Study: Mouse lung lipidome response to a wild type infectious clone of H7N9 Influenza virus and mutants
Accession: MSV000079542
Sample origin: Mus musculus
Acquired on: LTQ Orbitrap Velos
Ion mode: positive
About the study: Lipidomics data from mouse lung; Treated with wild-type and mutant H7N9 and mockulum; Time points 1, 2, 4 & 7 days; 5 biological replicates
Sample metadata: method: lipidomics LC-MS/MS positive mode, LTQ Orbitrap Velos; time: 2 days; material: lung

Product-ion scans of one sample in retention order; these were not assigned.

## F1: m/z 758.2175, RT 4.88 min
mass/charge:
102.9009; 149.0439; 167.0545; 184.0721; 221.0823; 225.0415; 239.0939; 277.0458; 281.0499; 285.0078; 299.0602; 341.0165; 344.9732; 355.0679; 359.0269; 415.0350; 429.0848; 504.5040; 559.9807; 584.1321; 665.2091; 698.3816
abundance:
7; 61; 20; 38; 31; 34; 20; 7; 78; 11; 100; 50; 21; 44; 83; 41; 11; 7; 8; 7; 7; 7

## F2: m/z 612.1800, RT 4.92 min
mass/charge:
149.0439; 167.0546; 221.0823; 222.0835; 223.0797; 239.0932; 240.0944; 241.0917; 281.0477; 283.0463; 285.0079; 286.0109; 287.0057; 299.0593; 300.0621; 301.0562; 355.0676; 356.0689; 357.0654; 402.9819; 417.0316; 420.9856
abundance:
25; 5; 36; 7; 16; 16; 7; 8; 15; 12; 41; 10; 27; 21; 12; 15; 66; 41; 100; 16; 15; 7

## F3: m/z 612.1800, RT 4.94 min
mass/charge:
221.1343; 223.1268; 281.1466; 283.0474; 355.0533; 356.0400; 357.0685; 371.1557; 373.1682; 417.0530; 426.3159; 427.4072; 526.6055; 549.4912; 567.3783; 579.2181; 593.6995; 594.4360; 595.3219
abundance:
3; 3; 5; 7; 70; 32; 100; 5; 4; 4; 2; 6; 4; 6; 4; 11; 5; 11; 9

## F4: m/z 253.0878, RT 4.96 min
mass/charge:
95.0857; 111.1217; 135.1404; 147.1818; 153.1970; 165.0916; 175.1969; 177.0579; 179.1404; 182.1517; 193.1520; 195.0410; 197.2081; 197.9801; 209.0897; 211.0740; 212.0757; 217.2163; 221.1874; 225.2775; 235.1854; 236.1393
abundance:
5; 5; 3; 3; 5; 3; 6; 3; 5; 3; 11; 31; 8; 4; 4; 16; 3; 16; 5; 7; 100; 4

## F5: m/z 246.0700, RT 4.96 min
mass/charge:
158.0213; 186.0525; 201.0154; 203.0312; 246.0733
abundance:
7; 14; 8; 100; 63

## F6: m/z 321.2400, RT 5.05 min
mass/charge:
116.0700; 117.0732; 118.0741; 187.1431; 188.1466; 189.1486; 321.2381
abundance:
18; 10; 6; 89; 92; 100; 84

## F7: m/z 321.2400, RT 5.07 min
mass/charge:
187.1270; 188.1188; 189.1078; 261.2014; 289.1299; 303.2238
abundance:
64; 62; 100; 2; 4; 16

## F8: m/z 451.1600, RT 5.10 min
mass/charge:
212.9633; 241.2488; 331.2056; 349.1435; 365.3788; 377.1652; 387.2868; 388.4495; 394.1794; 395.1371; 396.3238; 405.8154; 433.2989; 434.1277
abundance:
6; 3; 6; 2; 2; 4; 71; 5; 5; 100; 3; 8; 70; 6

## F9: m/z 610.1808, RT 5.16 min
mass/charge:
149.0441; 167.0545; 221.0830; 225.0407; 239.0938; 266.9976; 281.0495; 285.0082; 299.0601; 344.9743; 355.0680; 400.9822; 415.0341; 418.9928; 425.3235; 489.0543
abundance:
17; 4; 29; 2; 14; 4; 16; 31; 18; 5; 100; 12; 9; 8; 10; 2

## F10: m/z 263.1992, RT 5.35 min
mass/charge:
95.0661; 121.1379; 123.1626; 135.1107; 147.1566; 149.1967; 151.1368; 159.1302; 161.1719; 163.1444; 165.1909; 167.1561; 171.1683; 179.1808; 193.2145; 203.2556; 207.1855; 217.2715; 221.1740; 227.1551; 245.1577; 246.1482
abundance:
3; 5; 3; 11; 4; 8; 5; 3; 8; 5; 3; 4; 3; 8; 12; 12; 14; 12; 12; 27; 100; 9

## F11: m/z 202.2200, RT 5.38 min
mass/charge:
130.0999; 136.9456; 142.1015; 144.1170; 156.0623; 158.1510; 159.9103; 161.0055; 162.2113; 167.0777; 170.1525; 185.1751; 186.0315
abundance:
5; 3; 100; 6; 10; 7; 8; 24; 11; 4; 9; 48; 4

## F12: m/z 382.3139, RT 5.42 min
mass/charge:
103.0840; 175.0333; 185.0934; 187.2097; 232.1343; 266.2591; 268.2445; 298.1816; 301.1996; 310.2707; 313.2000; 319.2464; 322.1587; 323.2174; 335.9883; 337.2287; 338.1588; 341.7043; 346.2004; 350.3768; 364.2802; 365.1783
abundance:
100; 73; 7; 7; 20; 10; 8; 6; 11; 6; 7; 26; 18; 84; 15; 98; 11; 6; 15; 8; 77; 43

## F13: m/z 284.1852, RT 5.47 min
mass/charge:
200.1722; 224.1631; 226.0455; 239.0617; 239.8013; 252.1524; 256.2294; 266.1581; 267.1686
abundance:
3; 2; 3; 100; 3; 3; 4; 16; 13

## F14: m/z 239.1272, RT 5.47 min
mass/charge:
95.0855; 99.0804; 106.8662; 109.1005; 116.9673; 117.9580; 117.9705; 121.1005; 123.0804; 123.1163; 133.0849; 135.1165; 167.1532; 175.1454; 179.0921; 194.9851; 197.0406; 197.1025; 198.0048; 211.1693; 221.1502; 221.1883
abundance:
56; 31; 30; 44; 100; 37; 39; 61; 49; 44; 63; 33; 79; 47; 90; 30; 74; 96; 41; 31; 69; 34

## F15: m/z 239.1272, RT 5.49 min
mass/charge:
89.0520; 111.1414; 117.0928; 123.1060; 133.0594; 137.1823; 163.0425; 165.1632; 167.0680; 175.2166; 177.1445; 179.2286; 181.0699; 183.1155; 193.1531; 197.1723; 197.9754; 203.1876; 211.2219; 219.1092; 221.1598; 222.0183
abundance:
3; 4; 12; 5; 14; 6; 100; 3; 4; 5; 6; 6; 3; 3; 7; 7; 8; 11; 5; 4; 70; 3

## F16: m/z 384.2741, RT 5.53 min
mass/charge:
85.0132; 103.1153; 121.1277; 145.1648; 157.1652; 163.0740; 175.1621; 181.1895; 187.2167; 188.1341; 205.1696; 223.1598; 307.1829; 321.2509; 325.2502; 326.2365; 337.2673; 339.2016; 340.1302; 352.3888; 366.2508; 367.2426
abundance:
38; 42; 11; 15; 9; 100; 34; 30; 35; 9; 37; 17; 56; 30; 49; 9; 33; 70; 9; 9; 25; 38

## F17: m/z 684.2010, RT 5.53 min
mass/charge:
129.9670; 149.0441; 149.8777; 167.0540; 207.0306; 221.0832; 223.0620; 225.0418; 239.0937; 266.9998; 281.0494; 285.0083; 299.0604; 324.9821; 341.0162; 342.9955; 344.9754; 355.0678; 359.0271; 400.9835; 418.9914; 429.0790
abundance:
3; 57; 4; 11; 4; 41; 7; 41; 22; 7; 17; 44; 24; 8; 64; 3; 5; 33; 100; 13; 9; 6

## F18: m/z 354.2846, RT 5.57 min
mass/charge:
103.0621; 175.0288; 267.0711; 291.2712; 309.2429; 319.2563; 336.2399; 337.2347
abundance:
100; 69; 3; 3; 9; 3; 11; 30

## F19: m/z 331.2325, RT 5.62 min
mass/charge:
185.0847; 187.0699; 199.0699; 252.9487; 254.9743; 256.1349; 271.2833; 313.2062
abundance:
100; 11; 24; 12; 5; 12; 2; 3

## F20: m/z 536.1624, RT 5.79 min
mass/charge:
147.0650; 149.0441; 167.0545; 173.0799; 174.0827; 221.0831; 223.0624; 225.0415; 239.0931; 281.0497; 299.0602; 326.9632; 341.0161; 344.9745; 355.0677; 359.0262; 415.0345; 519.2312
abundance:
4; 58; 13; 6; 3; 13; 9; 5; 6; 75; 100; 6; 9; 26; 3; 16; 39; 3

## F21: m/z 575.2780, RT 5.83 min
mass/charge:
247.1899; 259.2113; 265.0551; 288.2698; 319.2301; 321.2575; 353.3923; 390.3011; 445.5192; 477.4931; 485.4912; 490.0652; 494.5947; 499.4018; 515.1717; 517.4983; 530.3003; 532.2731; 539.6613; 547.4191; 556.8431; 557.5304
abundance:
12; 11; 17; 15; 18; 17; 22; 13; 15; 16; 16; 12; 13; 11; 21; 22; 27; 19; 19; 11; 33; 100

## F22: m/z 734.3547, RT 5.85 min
mass/charge:
183.9518; 345.1569; 549.4890; 646.8948; 689.3442; 690.2039; 716.4657
abundance:
21; 4; 18; 3; 100; 4; 11

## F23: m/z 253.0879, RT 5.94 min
mass/charge:
109.0383; 135.1171; 137.1735; 147.1739; 151.0947; 153.1113; 175.1208; 177.0025; 189.2441; 193.0563; 195.0730; 197.1930; 207.1587; 209.0322; 210.8916; 212.0000; 217.1662; 217.9257; 225.1974; 235.1465; 236.1005; 243.2814
abundance:
3; 3; 3; 2; 3; 5; 6; 5; 3; 12; 34; 19; 20; 4; 24; 6; 27; 5; 5; 100; 8; 6

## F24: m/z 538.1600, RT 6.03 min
mass/charge:
281.0805; 282.0780; 283.0008; 493.4188; 504.4594; 505.1791; 519.5909; 520.5089; 521.1981
abundance:
8; 5; 14; 4; 2; 45; 3; 13; 100

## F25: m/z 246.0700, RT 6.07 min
mass/charge:
158.0215; 186.0526; 201.0158; 203.0314; 246.0735
abundance:
7; 13; 9; 100; 66

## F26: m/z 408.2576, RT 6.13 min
mass/charge:
97.0873; 109.1487; 113.0555; 115.1239; 122.9480; 144.0692; 169.1686; 181.1186; 251.1137; 278.3122; 287.1472; 327.0380; 334.2267; 337.1137; 345.1945; 347.9383; 350.3721; 363.2549; 365.2017; 376.3113; 390.2301; 391.3227
abundance:
9; 7; 6; 5; 7; 4; 5; 5; 5; 11; 5; 6; 11; 14; 29; 9; 4; 100; 5; 12; 45; 23

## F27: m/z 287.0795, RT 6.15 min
mass/charge:
110.9425; 129.0384; 175.1833; 177.0684; 187.0631; 189.1399; 205.1010; 213.1365; 217.2707; 225.1566; 227.0916; 228.1738; 241.1194; 242.2304; 243.2823; 245.1400; 246.1585; 251.2757; 252.2778; 255.2711; 269.2344; 270.2992
abundance:
3; 3; 4; 100; 6; 3; 4; 3; 7; 4; 18; 2; 3; 16; 4; 4; 3; 6; 4; 7; 47; 9

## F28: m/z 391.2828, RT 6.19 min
mass/charge:
113.1072; 148.9877; 166.9755; 261.0840; 279.1159; 373.3222; 374.2638
abundance:
34; 88; 23; 22; 100; 8; 5

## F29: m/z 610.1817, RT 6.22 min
mass/charge:
149.0441; 167.0544; 221.0829; 239.0934; 266.9977; 281.0497; 285.0081; 299.0600; 344.9755; 355.0678; 400.9824; 415.0342; 418.9930; 425.3238
abundance:
14; 5; 27; 12; 4; 14; 29; 18; 5; 100; 9; 8; 6; 12

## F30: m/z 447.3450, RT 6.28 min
mass/charge:
85.0738; 99.1144; 141.0774; 148.9865; 289.0903; 296.1863; 307.2845; 308.1297; 315.3211; 360.8436; 384.1858; 387.2194; 388.1157; 389.2086; 401.4360; 402.3267; 403.1092; 411.3051; 415.2792; 429.3602; 430.2966; 431.0883
abundance:
15; 16; 54; 5; 100; 4; 47; 4; 4; 3; 9; 7; 4; 3; 6; 17; 7; 3; 4; 18; 14; 89

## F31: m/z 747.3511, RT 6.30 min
mass/charge:
219.2284; 283.2387; 287.0910; 317.7328; 355.3358; 463.2700; 464.1727; 487.3274; 535.5226; 562.4962; 606.5709; 631.7471; 649.6129; 653.1963; 659.5081; 660.5872; 689.9462; 703.5662; 704.4193; 711.8016; 717.6904; 729.5020
abundance:
11; 9; 8; 8; 16; 10; 11; 9; 10; 47; 29; 17; 37; 11; 22; 40; 12; 14; 17; 16; 11; 100

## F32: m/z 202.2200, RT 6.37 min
mass/charge:
114.1099; 129.1373; 140.1257; 142.1085; 158.0934; 159.9893; 161.0542; 174.1910; 184.1996; 185.1418
abundance:
6; 7; 2; 100; 6; 7; 18; 3; 28; 46

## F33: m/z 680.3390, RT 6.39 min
mass/charge:
184.1223; 185.1089; 186.1096; 187.0346; 216.0670; 217.0542; 341.3715; 477.4745; 494.3985; 495.4389; 548.2953; 549.3850; 564.4402; 565.5236; 609.2472; 615.2393; 617.3718; 631.0521; 635.4525; 648.3391; 662.4065; 663.4380
abundance:
3; 9; 2; 16; 49; 3; 4; 3; 3; 32; 20; 3; 9; 2; 8; 2; 4; 2; 6; 17; 100; 7

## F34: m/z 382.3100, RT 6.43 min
mass/charge:
103.0412; 175.1167; 194.1002; 208.1969; 238.0832; 251.1321; 270.2366; 294.2782; 296.9795; 319.0770; 322.0275; 324.1176; 325.3364; 336.3170; 337.1956; 338.0136; 339.0829; 345.9956; 347.2852; 348.4287; 364.2313; 365.2829
abundance:
100; 61; 6; 3; 4; 8; 5; 4; 3; 14; 14; 6; 4; 11; 59; 7; 12; 8; 22; 3; 77; 35

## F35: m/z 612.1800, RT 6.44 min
mass/charge:
149.0440; 221.0827; 222.0845; 223.0795; 239.0938; 241.0900; 281.0497; 283.0461; 285.0081; 286.0067; 287.0053; 299.0595; 300.0587; 301.0567; 355.0681; 356.0685; 357.0657; 402.9785; 415.0336; 417.0314; 420.9894; 556.1047
abundance:
23; 28; 6; 16; 14; 5; 12; 8; 20; 9; 21; 15; 10; 15; 55; 37; 100; 14; 5; 10; 7; 4

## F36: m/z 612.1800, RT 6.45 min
mass/charge:
221.0894; 223.1259; 269.0462; 281.0918; 283.0329; 341.2458; 355.1183; 356.0630; 357.0358; 371.0897; 373.1627; 425.3247; 427.3237; 491.1722; 549.1699; 555.1697; 556.3058; 567.3237; 579.1765; 593.6750; 594.4972; 595.1995
abundance:
4; 3; 4; 7; 3; 2; 62; 48; 100; 3; 5; 2; 6; 4; 6; 3; 6; 7; 10; 4; 9; 6

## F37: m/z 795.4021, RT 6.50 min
mass/charge:
185.0715; 187.1168; 199.1887; 256.2262; 331.2719; 332.0366; 609.4265; 663.4587; 763.5417
abundance:
13; 11; 4; 3; 100; 4; 2; 7; 4

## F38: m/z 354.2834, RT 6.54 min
mass/charge:
103.0419; 175.0902; 285.2935; 309.3241; 319.2064; 336.3759; 337.2794
abundance:
100; 73; 2; 6; 2; 8; 37

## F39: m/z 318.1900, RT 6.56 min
mass/charge:
113.0173; 187.0913; 218.1094; 237.2264; 255.1471; 258.1444; 272.1004; 273.1609; 274.0094; 282.1418; 301.1763; 302.2243
abundance:
13; 4; 2; 2; 9; 2; 2; 7; 3; 3; 100; 4

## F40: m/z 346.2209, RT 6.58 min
mass/charge:
113.0411; 183.2016; 241.2980; 265.2123; 283.1817; 289.3542; 301.1201; 302.0668; 328.3297; 329.2247
abundance:
80; 3; 3; 2; 10; 2; 100; 6; 10; 10

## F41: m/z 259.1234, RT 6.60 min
mass/charge:
135.1173; 137.0875; 137.9970; 146.0979; 149.0873; 175.1039; 185.0931; 199.1843; 201.1293; 203.1238; 203.9556; 211.1311; 213.2657; 214.1154; 215.8908; 217.1949; 218.1436; 222.9884; 227.2286; 228.0786; 241.1465; 242.2401
abundance:
7; 7; 10; 10; 16; 13; 9; 12; 13; 33; 25; 8; 23; 7; 11; 37; 18; 9; 12; 10; 100; 65

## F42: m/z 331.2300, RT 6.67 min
mass/charge:
185.0800; 187.0894; 199.0778; 201.1378; 253.0147; 254.9892; 256.2318; 268.3206; 271.2150; 286.1901; 299.2192; 313.2945; 314.2343
abundance:
100; 11; 18; 2; 14; 8; 13; 3; 5; 3; 3; 12; 2

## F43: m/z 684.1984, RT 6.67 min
mass/charge:
149.0440; 167.0544; 221.0832; 223.0630; 225.0417; 239.0936; 252.1888; 266.9976; 281.0505; 285.0079; 295.0986; 299.0604; 341.0163; 355.0680; 359.0268; 400.9801; 415.0288; 418.9899; 429.0879; 474.9972; 489.0541; 664.0057
abundance:
30; 6; 36; 6; 30; 18; 2; 4; 10; 20; 2; 16; 62; 65; 100; 9; 3; 4; 30; 4; 5; 2

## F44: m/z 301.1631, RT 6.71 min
mass/charge:
108.1445; 109.1340; 109.9691; 112.0998; 119.9083; 131.0845; 173.1317; 187.1494; 216.0894; 240.2307; 251.0316; 260.2501; 283.0754; 283.1670; 283.2011; 299.1091
abundance:
2; 3; 2; 2; 3; 3; 3; 3; 2; 100; 8; 2; 9; 4; 5; 8

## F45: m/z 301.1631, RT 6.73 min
mass/charge:
97.1185; 99.1228; 137.0324; 151.1056; 185.1378; 191.1363; 199.2240; 217.1920; 227.0684; 228.2859; 240.2389; 241.0688; 245.2007; 255.2652; 256.1445; 257.0518; 260.0561; 265.2718; 266.2414; 269.2483; 283.2719; 284.1947
abundance:
4; 4; 6; 4; 5; 4; 5; 5; 11; 5; 100; 17; 8; 15; 21; 9; 4; 27; 5; 6; 61; 30

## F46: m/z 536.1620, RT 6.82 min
mass/charge:
104.1064; 147.0648; 149.0440; 167.0545; 184.0723; 221.0830; 223.0620; 225.0413; 239.0936; 281.0497; 299.0602; 326.9639; 341.0161; 344.9744; 355.0676; 359.0267; 415.0345
abundance:
3; 3; 59; 14; 7; 13; 10; 5; 5; 78; 100; 6; 10; 27; 3; 17; 41

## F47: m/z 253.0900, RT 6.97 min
mass/charge:
123.0562; 125.1067; 135.0649; 141.0159; 151.1150; 153.1409; 155.1752; 165.1557; 168.9326; 171.0460; 175.0340; 191.2290; 193.1134; 194.9908; 197.1380; 207.2258; 208.9753; 210.9995; 212.1069; 217.1209; 235.1350; 235.8145
abundance:
2; 4; 3; 5; 7; 2; 3; 7; 3; 2; 4; 4; 7; 29; 5; 14; 4; 30; 3; 30; 100; 7

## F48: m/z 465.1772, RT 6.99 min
mass/charge:
331.1577; 377.1377; 387.2088; 409.1412; 409.7413; 433.1816; 434.1558; 446.3670; 447.3498; 448.2018
abundance:
3; 3; 61; 72; 5; 100; 2; 2; 5; 3

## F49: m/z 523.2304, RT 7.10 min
mass/charge:
183.9755; 392.3225; 393.3033; 402.1512; 434.0660; 437.7979; 447.2221; 459.1780; 460.2443; 463.3885; 465.1690; 465.8837; 477.3786; 478.4816; 487.1762; 488.4108; 494.1386; 495.3950; 504.4419; 505.2770; 506.4078; 520.8118
abundance:
5; 6; 8; 5; 7; 7; 8; 8; 8; 8; 100; 10; 6; 14; 10; 7; 6; 9; 42; 61; 8; 6

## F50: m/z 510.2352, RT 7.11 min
mass/charge:
313.1186; 321.0277; 331.1292; 369.1813; 377.0900; 387.1918; 409.1161; 433.1519; 447.1674; 465.1780
abundance:
2; 3; 55; 9; 31; 68; 34; 100; 2; 68

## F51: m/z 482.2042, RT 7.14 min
mass/charge:
141.1314; 237.2011; 335.0831; 341.6520; 349.0388; 352.3451; 394.3032; 419.2807; 420.1280; 421.9373; 423.2246; 433.8814; 437.3291; 439.4552; 446.3896; 450.3292; 463.5399; 464.2982; 465.1826; 466.2343; 472.3743; 473.8576
abundance:
4; 3; 4; 7; 4; 7; 6; 23; 6; 7; 5; 5; 42; 3; 7; 7; 5; 44; 100; 6; 3; 9

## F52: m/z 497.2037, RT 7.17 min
mass/charge:
197.0230; 301.2592; 401.2628; 409.1696; 419.2458; 441.2290; 447.2355; 452.1715; 465.2458; 478.5239; 479.2604; 480.3656
abundance:
11; 2; 39; 2; 100; 3; 23; 4; 51; 2; 29; 2

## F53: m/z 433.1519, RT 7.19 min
mass/charge:
215.0987; 223.0723; 244.9849; 279.0778; 321.0134; 322.9892; 335.2366; 347.1168; 377.0724; 378.1453; 387.2165; 388.2121; 415.3756
abundance:
4; 2; 5; 12; 30; 5; 9; 5; 100; 3; 28; 33; 4

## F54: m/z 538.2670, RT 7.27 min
mass/charge:
281.1172; 282.0960; 283.0832; 465.1751; 493.3062; 505.0504; 519.4702; 521.0579
abundance:
6; 5; 11; 53; 9; 37; 3; 100

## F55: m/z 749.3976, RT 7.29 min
mass/charge:
185.0654; 187.0516; 199.1803; 230.1390; 244.1767; 256.1508; 285.1823; 520.2661; 564.5327; 565.3951; 603.3232; 603.9467; 605.3262; 609.3871; 617.3535; 674.4052; 692.3853; 706.4628; 717.5061; 731.4302
abundance:
38; 5; 2; 8; 5; 6; 3; 3; 2; 8; 65; 4; 18; 6; 100; 32; 17; 13; 4; 6

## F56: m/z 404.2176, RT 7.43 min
mass/charge:
99.0887; 109.1390; 121.1175; 123.0974; 139.1113; 153.0718; 169.0743; 191.2199; 263.2290; 312.1586; 319.2842; 323.2495; 325.3013; 340.6880; 341.3425; 344.3374; 359.0998; 363.4443; 369.2888; 372.4390; 386.2215; 387.3448
abundance:
8; 11; 9; 15; 10; 9; 14; 10; 20; 9; 15; 16; 32; 15; 100; 17; 78; 9; 8; 10; 78; 63

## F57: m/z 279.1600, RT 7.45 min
mass/charge:
95.0879; 109.1071; 123.0215; 137.0626; 148.9604; 151.0777; 161.0762; 165.1897; 167.0868; 173.1525; 177.1718; 179.1898; 181.1481; 187.0587; 191.0819; 195.1674; 204.9858; 209.0869; 219.1559; 223.1497; 243.1843; 261.1871
abundance:
15; 16; 22; 20; 26; 20; 7; 14; 8; 8; 10; 18; 11; 8; 7; 20; 90; 31; 10; 25; 55; 100

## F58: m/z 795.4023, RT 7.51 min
mass/charge:
185.0212; 187.0471; 199.1171; 331.1803; 331.8207; 409.1606; 465.2490; 609.2917; 663.4553; 763.4846
abundance:
15; 9; 4; 100; 7; 9; 2; 36; 7; 4

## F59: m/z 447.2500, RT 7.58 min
mass/charge:
147.1159; 161.0353; 165.0302; 181.0237; 259.0118; 273.2194; 297.1247; 335.0428; 353.1866; 391.1047
abundance:
3; 3; 4; 3; 10; 3; 2; 26; 6; 100

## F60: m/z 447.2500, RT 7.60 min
mass/charge:
99.1354; 141.0706; 273.2397; 289.1950; 307.2508; 353.2561; 391.1274; 402.2662; 429.2079; 430.2345; 431.1227
abundance:
3; 16; 4; 20; 9; 2; 100; 3; 8; 2; 24

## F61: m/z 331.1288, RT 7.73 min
mass/charge:
83.0684; 101.0908; 174.9513; 177.1029; 181.0759; 185.0661; 187.0743; 199.1564; 227.1064; 230.9994; 252.9268; 255.0481; 256.2601; 268.1536; 271.2540; 275.0164; 275.7385; 285.1152; 286.1841; 301.1706; 313.1902; 314.2129
abundance:
5; 3; 53; 3; 5; 72; 9; 16; 6; 36; 23; 11; 10; 3; 7; 100; 3; 3; 7; 3; 18; 3

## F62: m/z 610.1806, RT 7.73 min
mass/charge:
128.1063; 146.1177; 147.0650; 149.0441; 159.0645; 167.0542; 221.0830; 225.0416; 239.0935; 266.9974; 268.9776; 281.0499; 285.0082; 299.0603; 326.9657; 339.0365; 344.9741; 355.0681; 400.9823; 415.0354; 418.9931; 425.3250
abundance:
11; 4; 3; 46; 4; 9; 55; 6; 26; 13; 4; 33; 100; 43; 4; 3; 15; 86; 25; 7; 16; 12

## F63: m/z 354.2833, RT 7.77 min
mass/charge:
102.9987; 175.0254; 309.2162; 336.2872; 337.1994
abundance:
100; 69; 7; 11; 38
